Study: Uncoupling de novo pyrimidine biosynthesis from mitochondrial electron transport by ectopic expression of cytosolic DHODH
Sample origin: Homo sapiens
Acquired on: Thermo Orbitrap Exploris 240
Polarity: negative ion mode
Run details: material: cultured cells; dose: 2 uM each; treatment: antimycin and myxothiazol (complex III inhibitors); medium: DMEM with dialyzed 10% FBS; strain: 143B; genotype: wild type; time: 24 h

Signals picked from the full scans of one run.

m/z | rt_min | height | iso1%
404.869 | 14.32 | 4.3e5 | -
378.885 | 14.33 | 9.2e5 | -
124.972 | 14.33 | 7.1e5 | -
458.826 | 14.33 | 6.0e5 | -
579.822 | 14.33 | 4.3e5 | -
642.777 | 14.33 | 3.4e5 | -
73.976 | 14.35 | 8.7e5 | -
246.898 | 14.35 | 8.3e5 | -
186.972 | 14.35 | 4.0e5 | -
110.216 | 14.35 | 3.4e5 | -
142.982 | 14.35 | 3.3e5 | -
367.876 | 14.37 | 1.2e6 | -
180.926 | 14.37 | 9.7e5 | -
228.939 | 14.37 | 7.9e5 | -
663.806 | 14.37 | 4.9e5 | -
605.792 | 14.38 | 1.2e6 | -
226.861 | 14.38 | 1.1e6 | -
364.877 | 14.38 | 1.0e6 | -
352.861 | 14.38 | 9.3e5 | -
286.890 | 14.38 | 8.4e5 | -
687.278 | 14.38 | 6.7e5 | -
520.845 | 14.38 | 4.9e5 | -
61.000 | 14.38 | 4.6e5 | -
91.971 | 14.38 | 3.7e5 | -
479.831 | 14.40 | 1.5e6 | -
303.909 | 14.40 | 1.5e6 | -
400.850 | 14.40 | 1.2e6 | -
873.712 | 14.40 | 1.1e6 | -
621.815 | 14.40 | 1.0e6 | -
430.849 | 14.40 | 9.3e5 | -
320.885 | 14.40 | 7.3e5 | -
750.763 | 14.40 | 4.8e5 | -
674.797 | 14.41 | 1.2e6 | -
795.415 | 14.41 | 9.7e5 | -
552.810 | 14.41 | 8.9e5 | -
82.975 | 14.41 | 6.8e5 | -
354.892 | 14.43 | 2.0e6 | -
724.773 | 14.43 | 1.8e6 | -
855.725 | 14.43 | 1.7e6 | -
716.788 | 14.43 | 1.3e6 | -
164.964 | 14.43 | 1.3e6 | -
612.810 | 14.43 | 1.0e6 | -
568.832 | 14.43 | 5.8e5 | -
356.903 | 14.43 | 5.1e5 | -
546.835 | 14.43 | 3.9e5 | -
752.767 | 14.44 | 2.2e6 | -
400.885 | 14.44 | 1.6e6 | -
64.424 | 14.44 | 8.9e5 | -
602.307 | 14.44 | 8.5e5 | 72
392.854 | 14.44 | 7.8e5 | -
499.827 | 14.44 | 7.5e5 | -
814.235 | 14.44 | 7.4e5 | -
208.954 | 14.44 | 5.9e5 | -
426.849 | 14.46 | 1.5e6 | -
852.719 | 14.46 | 1.4e6 | -
527.330 | 14.46 | 1.3e6 | -
315.402 | 14.46 | 1.3e6 | -
145.984 | 14.46 | 1.3e6 | -
454.852 | 14.46 | 1.2e6 | -
547.326 | 14.46 | 8.9e5 | -
340.881 | 14.46 | 8.8e5 | -
85.750 | 14.46 | 8.7e5 | -
788.423 | 14.46 | 7.5e5 | -
668.785 | 14.46 | 7.2e5 | -
83.724 | 14.46 | 7.0e5 | -
579.823 | 14.46 | 6.3e5 | -
898.204 | 14.46 | 5.4e5 | -
581.314 | 14.46 | 3.9e5 | -
83.788 | 14.46 | 3.3e5 | -
845.723 | 14.47 | 1.7e6 | -
817.398 | 14.47 | 1.7e6 | -
73.976 | 14.47 | 1.5e6 | -
420.864 | 14.47 | 1.3e6 | -
228.924 | 14.47 | 1.1e6 | -
691.760 | 14.47 | 1.1e6 | -
816.083 | 14.47 | 8.4e5 | -
190.944 | 14.47 | 7.4e5 | -
667.282 | 14.47 | 7.2e5 | -
795.750 | 14.47 | 7.1e5 | -
836.749 | 14.47 | 6.8e5 | -
850.706 | 14.47 | 5.4e5 | -
82.975 | 14.47 | 5.2e5 | -
825.060 | 14.49 | 2.1e6 | 101
704.106 | 14.49 | 2.0e6 | -
393.863 | 14.49 | 1.9e6 | -
790.072 | 14.49 | 1.8e6 | -
335.398 | 14.49 | 1.6e6 | -
62.202 | 14.49 | 1.5e6 | -
780.762 | 14.49 | 1.3e6 | -
758.777 | 14.49 | 1.3e6 | -
727.779 | 14.49 | 1.1e6 | -
185.971 | 14.49 | 1.1e6 | -
708.271 | 14.49 | 9.9e5 | -
811.761 | 14.49 | 9.3e5 | -
100.218 | 14.49 | 8.6e5 | -
778.750 | 14.49 | 8.0e5 | -
744.742 | 14.49 | 8.0e5 | -
710.115 | 14.49 | 7.6e5 | -
674.781 | 14.49 | 6.9e5 | -
139.994 | 14.49 | 5.5e5 | -
60.759 | 14.51 | 1.7e6 | -
692.781 | 14.51 | 1.7e6 | -
70.311 | 14.51 | 1.5e6 | -
228.925 | 14.51 | 1.3e6 | -
697.104 | 14.51 | 1.3e6 | 103
788.088 | 14.51 | 1.2e6 | -
585.796 | 14.51 | 1.2e6 | -
810.070 | 14.51 | 1.1e6 | -
750.262 | 14.51 | 1.0e6 | -
638.778 | 14.51 | 9.7e5 | -
82.085 | 14.51 | 9.7e5 | -
822.752 | 14.51 | 8.1e5 | -
165.973 | 14.51 | 7.8e5 | -
697.280 | 14.51 | 7.0e5 | -
93.859 | 14.51 | 4.5e5 | -
72.755 | 14.51 | 4.5e5 | -
771.766 | 14.51 | 4.3e5 | -
87.712 | 14.51 | 3.8e5 | -
845.222 | 14.52 | 2.1e6 | -
79.863 | 14.52 | 2.0e6 | -
91.637 | 14.52 | 1.9e6 | -
387.878 | 14.52 | 1.9e6 | -
860.381 | 14.52 | 1.8e6 | -
774.749 | 14.52 | 1.5e6 | -
226.863 | 14.52 | 1.4e6 | -
76.198 | 14.52 | 1.4e6 | -
719.429 | 14.52 | 1.3e6 | -
270.929 | 14.52 | 1.3e6 | -
483.866 | 14.52 | 9.4e5 | -
658.774 | 14.52 | 9.3e5 | -
676.112 | 14.52 | 8.5e5 | -
648.452 | 14.52 | 8.3e5 | -
536.813 | 14.52 | 8.3e5 | -
312.909 | 14.52 | 6.9e5 | -
87.972 | 14.52 | 6.3e5 | -
60.986 | 14.52 | 5.0e5 | -
242.945 | 14.52 | 4.9e5 | -
803.244 | 14.52 | 4.4e5 | -
590.814 | 14.54 | 2.3e6 | -
417.894 | 14.54 | 2.2e6 | -
442.864 | 14.54 | 2.2e6 | -
754.750 | 14.54 | 2.1e6 | -
655.289 | 14.54 | 1.9e6 | 50
838.390 | 14.54 | 1.9e6 | 76
684.107 | 14.54 | 1.9e6 | -
767.747 | 14.54 | 1.9e6 | 72
739.428 | 14.54 | 1.8e6 | 165
711.433 | 14.54 | 1.7e6 | -
873.712 | 14.54 | 1.6e6 | -
747.090 | 14.54 | 1.5e6 | -
661.448 | 14.54 | 1.5e6 | -
833.743 | 14.54 | 1.4e6 | -
760.094 | 14.54 | 1.2e6 | -
64.424 | 14.54 | 1.1e6 | -
586.817 | 14.54 | 8.4e5 | -
188.937 | 14.54 | 7.9e5 | -
759.255 | 14.54 | 7.8e5 | -
895.703 | 14.54 | 6.4e5 | -
643.448 | 14.54 | 6.0e5 | -
626.127 | 14.54 | 5.8e5 | -
736.082 | 14.54 | 5.2e5 | -
153.200 | 14.54 | 4.9e5 | -
270.942 | 14.54 | 4.8e5 | -
75.938 | 14.54 | 4.3e5 | -
67.231 | 14.54 | 2.8e5 | -
803.069 | 14.55 | 2.2e6 | 94
845.392 | 14.55 | 1.4e6 | -
860.714 | 14.55 | 1.3e6 | -
548.828 | 14.55 | 1.3e6 | -
163.963 | 14.55 | 1.2e6 | -
245.958 | 14.55 | 1.2e6 | -
823.410 | 14.55 | 1.1e6 | -
689.451 | 14.55 | 1.1e6 | -
161.976 | 14.55 | 9.8e5 | -
179.987 | 14.55 | 9.0e5 | -
85.750 | 14.55 | 8.7e5 | -
771.403 | 14.55 | 5.3e5 | -
864.718 | 14.57 | 2.1e6 | -
547.828 | 14.57 | 2.1e6 | -
732.426 | 14.57 | 1.9e6 | 75
454.351 | 14.57 | 1.8e6 | -
632.806 | 14.57 | 1.7e6 | -
782.076 | 14.57 | 1.6e6 | -
769.770 | 14.57 | 1.3e6 | -
334.883 | 14.57 | 1.1e6 | -
800.771 | 14.57 | 8.9e5 | -
817.732 | 14.57 | 8.7e5 | -
663.806 | 14.57 | 7.8e5 | -
717.446 | 14.57 | 7.5e5 | -
682.124 | 14.57 | 5.0e5 | -
481.856 | 14.57 | 4.2e5 | -
507.334 | 14.57 | 4.1e5 | -
526.840 | 14.57 | 3.6e5 | -
60.009 | 14.58 | 1.9e6 | -
272.922 | 14.58 | 1.9e6 | -
878.209 | 14.58 | 1.6e6 | 65
580.813 | 14.58 | 1.6e6 | -
446.845 | 14.58 | 1.6e6 | -
811.736 | 14.58 | 1.3e6 | -
874.045 | 14.58 | 1.2e6 | -
830.738 | 14.58 | 9.7e5 | -
100.218 | 14.58 | 8.9e5 | -
797.724 | 14.58 | 8.6e5 | -
738.112 | 14.58 | 6.8e5 | -
162.965 | 14.58 | 6.6e5 | -
521.822 | 14.58 | 5.8e5 | -
320.885 | 14.58 | 5.0e5 | -
724.420 | 14.58 | 4.9e5 | -
73.726 | 14.58 | 4.2e5 | -
761.254 | 14.60 | 9.3e5 | -
269.928 | 14.61 | 1.8e6 | -
759.407 | 14.61 | 1.5e6 | -
724.086 | 14.61 | 1.4e6 | -
843.381 | 14.61 | 1.4e6 | -
705.771 | 14.61 | 1.2e6 | -
527.830 | 14.61 | 9.8e5 | -
207.953 | 14.61 | 8.8e5 | -
579.823 | 14.61 | 7.3e5 | -
757.747 | 14.61 | 6.1e5 | -
167.961 | 14.61 | 5.3e5 | -
821.721 | 14.61 | 5.3e5 | -
349.389 | 14.61 | 5.2e5 | -
228.941 | 14.61 | 4.5e5 | -
208.954 | 14.61 | 4.5e5 | -
218.921 | 14.61 | 3.8e5 | -
808.059 | 14.63 | 1.5e6 | -
794.728 | 14.63 | 1.4e6 | -
737.417 | 14.63 | 1.2e6 | -
885.694 | 14.63 | 1.2e6 | -
865.371 | 14.63 | 1.2e6 | -
554.811 | 14.63 | 9.7e5 | -
609.792 | 14.63 | 8.7e5 | -
800.228 | 14.63 | 5.6e5 | -
242.945 | 14.63 | 4.0e5 | -
409.356 | 14.64 | 1.7e6 | 73
662.774 | 14.64 | 1.6e6 | -
688.764 | 14.64 | 1.6e6 | -
852.707 | 14.64 | 1.6e6 | -
621.285 | 14.64 | 1.6e6 | 84
768.738 | 14.64 | 1.0e6 | -
694.263 | 14.64 | 1.0e6 | 106
376.370 | 14.64 | 1.0e6 | 75
715.756 | 14.64 | 9.8e5 | -
780.231 | 14.64 | 8.4e5 | 56
514.819 | 14.64 | 7.8e5 | -
704.765 | 14.64 | 7.0e5 | -
123.971 | 14.64 | 6.3e5 | -
774.727 | 14.64 | 5.7e5 | -
810.730 | 14.64 | 5.7e5 | -
808.394 | 14.64 | 5.3e5 | -
787.717 | 14.66 | 1.5e6 | -
356.374 | 14.66 | 1.3e6 | -
641.281 | 14.66 | 1.3e6 | 85
534.815 | 14.66 | 1.3e6 | -
727.250 | 14.66 | 1.0e6 | 95
674.267 | 14.66 | 9.8e5 | 125
568.303 | 14.66 | 9.2e5 | -
496.826 | 14.66 | 8.4e5 | -
829.708 | 14.66 | 6.7e5 | 227
860.694 | 14.66 | 6.0e5 | -
835.375 | 14.66 | 5.6e5 | -
456.844 | 14.66 | 3.1e5 | -
648.766 | 14.68 | 2.2e6 | 28
754.730 | 14.68 | 2.1e6 | 27
595.784 | 14.68 | 2.1e6 | -
575.788 | 14.68 | 1.9e6 | 27
302.891 | 14.68 | 1.4e6 | -
668.763 | 14.68 | 1.3e6 | -
417.844 | 14.68 | 1.3e6 | 22
807.712 | 14.68 | 1.0e6 | -
818.714 | 14.68 | 7.3e5 | -
723.743 | 14.68 | 7.3e5 | -
747.245 | 14.68 | 6.0e5 | -
848.685 | 14.68 | 5.8e5 | -
682.254 | 14.68 | 5.8e5 | -
702.251 | 14.68 | 5.4e5 | 136
712.753 | 14.68 | 5.3e5 | -
487.818 | 14.68 | 4.8e5 | -
69.864 | 14.68 | 3.9e5 | -
394.859 | 14.68 | 3.7e5 | -
815.700 | 14.68 | 3.6e5 | -
469.824 | 14.69 | 2.1e6 | 21
689.739 | 14.69 | 1.9e6 | 30
709.735 | 14.69 | 1.6e6 | -
795.704 | 14.69 | 1.6e6 | -
670.762 | 14.69 | 1.2e6 | -
226.864 | 14.69 | 7.0e5 | -
649.268 | 14.69 | 6.6e5 | 91
454.832 | 14.69 | 6.4e5 | -
625.766 | 14.69 | 5.3e5 | -
659.770 | 14.69 | 3.9e5 | -
636.757 | 14.71 | 2.2e6 | 25
750.709 | 14.71 | 2.0e6 | -
477.810 | 14.71 | 1.8e6 | -
603.772 | 14.71 | 1.7e6 | 26
500.824 | 14.71 | 1.6e6 | -
583.775 | 14.71 | 1.3e6 | 53
656.753 | 14.71 | 1.2e6 | 33
664.740 | 14.71 | 1.1e6 | -
697.726 | 14.71 | 9.7e5 | -
742.721 | 14.71 | 9.5e5 | -
417.343 | 14.71 | 8.0e5 | -
364.361 | 14.71 | 5.6e5 | -
705.713 | 14.71 | 5.6e5 | 62
606.789 | 14.71 | 5.3e5 | -
811.679 | 14.71 | 5.1e5 | -
752.707 | 14.71 | 4.4e5 | -
384.357 | 14.71 | 4.4e5 | -
486.815 | 14.71 | 3.8e5 | -
550.789 | 14.71 | 3.3e5 | -
858.672 | 14.71 | 3.1e5 | -
342.895 | 14.71 | 2.9e5 | -
391.842 | 14.72 | 1.7e6 | 27
328.888 | 14.72 | 1.5e6 | -
591.762 | 14.72 | 1.5e6 | 35
516.798 | 14.72 | 1.4e6 | -
872.647 | 14.72 | 1.1e6 | -
684.737 | 14.72 | 7.1e5 | -
686.735 | 14.72 | 6.7e5 | -
803.691 | 14.72 | 5.5e5 | -
619.745 | 14.72 | 5.4e5 | -
725.709 | 14.72 | 5.3e5 | -
622.762 | 14.72 | 5.0e5 | -
184.929 | 14.72 | 4.8e5 | -
486.797 | 14.72 | 4.7e5 | -
758.696 | 14.72 | 4.5e5 | -
633.753 | 14.72 | 4.1e5 | -
717.722 | 14.72 | 3.8e5 | -
778.692 | 14.72 | 3.7e5 | -
558.776 | 14.72 | 2.5e5 | -
255.237 | 14.72 | 2.1e5 | -
874.646 | 14.72 | 2.0e5 | -
660.718 | 14.74 | 2.0e6 | 23
766.683 | 14.74 | 1.4e6 | -
493.784 | 14.74 | 1.1e6 | -
288.896 | 14.74 | 8.7e5 | -
652.731 | 14.74 | 7.7e5 | 58
599.749 | 14.74 | 7.7e5 | -
611.758 | 14.74 | 7.1e5 | -
106.041 | 14.74 | 7.0e5 | -
399.829 | 14.74 | 6.0e5 | -
580.771 | 14.74 | 5.6e5 | -
700.710 | 14.74 | 5.1e5 | -
672.727 | 14.74 | 4.5e5 | -
380.851 | 14.74 | 3.8e5 | -
409.837 | 14.74 | 3.7e5 | -
340.858 | 14.74 | 3.1e5 | -
714.699 | 14.74 | 2.1e5 | -
594.747 | 14.75 | 1.8e6 | -
180.932 | 14.75 | 1.3e6 | -
490.779 | 14.75 | 8.7e5 | -
485.797 | 14.75 | 8.5e5 | -
782.657 | 14.75 | 8.3e5 | -
888.621 | 14.75 | 5.7e5 | -
638.736 | 14.75 | 5.5e5 | -
410.833 | 14.75 | 5.3e5 | -
425.330 | 14.75 | 5.2e5 | -
534.770 | 14.75 | 3.6e5 | -
446.823 | 14.75 | 3.3e5 | -
806.675 | 14.75 | 3.1e5 | -
407.816 | 14.75 | 2.9e5 | -
680.714 | 14.75 | 2.8e5 | -
314.880 | 14.75 | 2.3e5 | -
738.693 | 14.75 | 2.1e5 | -
768.682 | 14.75 | 2.0e5 | -
222.924 | 14.77 | 9.9e5 | -
676.692 | 14.77 | 9.2e5 | -
610.720 | 14.77 | 7.6e5 | -
344.861 | 14.77 | 7.0e5 | -
596.745 | 14.77 | 5.6e5 | -
627.732 | 14.77 | 5.0e5 | -
668.705 | 14.77 | 3.3e5 | -
716.684 | 14.77 | 3.3e5 | -
612.718 | 14.77 | 2.9e5 | -
400.828 | 14.77 | 2.9e5 | -
635.719 | 14.77 | 2.9e5 | -
774.670 | 14.77 | 2.7e5 | -
678.691 | 14.77 | 2.3e5 | -
730.674 | 14.77 | 1.9e5 | -
61.227 | 14.77 | 1.5e5 | -
194.908 | 14.78 | 1.7e6 | -
440.802 | 14.78 | 1.6e6 | 43
504.756 | 14.78 | 1.6e6 | -
384.815 | 14.78 | 1.2e6 | -
379.833 | 14.78 | 1.1e6 | 18
140.940 | 14.78 | 9.1e5 | -
426.807 | 14.78 | 6.2e5 | -
798.631 | 14.78 | 5.9e5 | -
300.872 | 14.78 | 5.9e5 | -
626.694 | 14.78 | 5.0e5 | -
615.723 | 14.78 | 4.5e5 | -
607.736 | 14.78 | 4.4e5 | 61
162.948 | 14.78 | 4.3e5 | -
501.771 | 14.78 | 4.2e5 | -
506.754 | 14.78 | 4.0e5 | -
654.710 | 14.78 | 3.5e5 | -
388.851 | 14.78 | 3.3e5 | -
744.701 | 14.78 | 3.3e5 | -
202.940 | 14.78 | 3.1e5 | -
814.605 | 14.78 | 3.0e5 | -
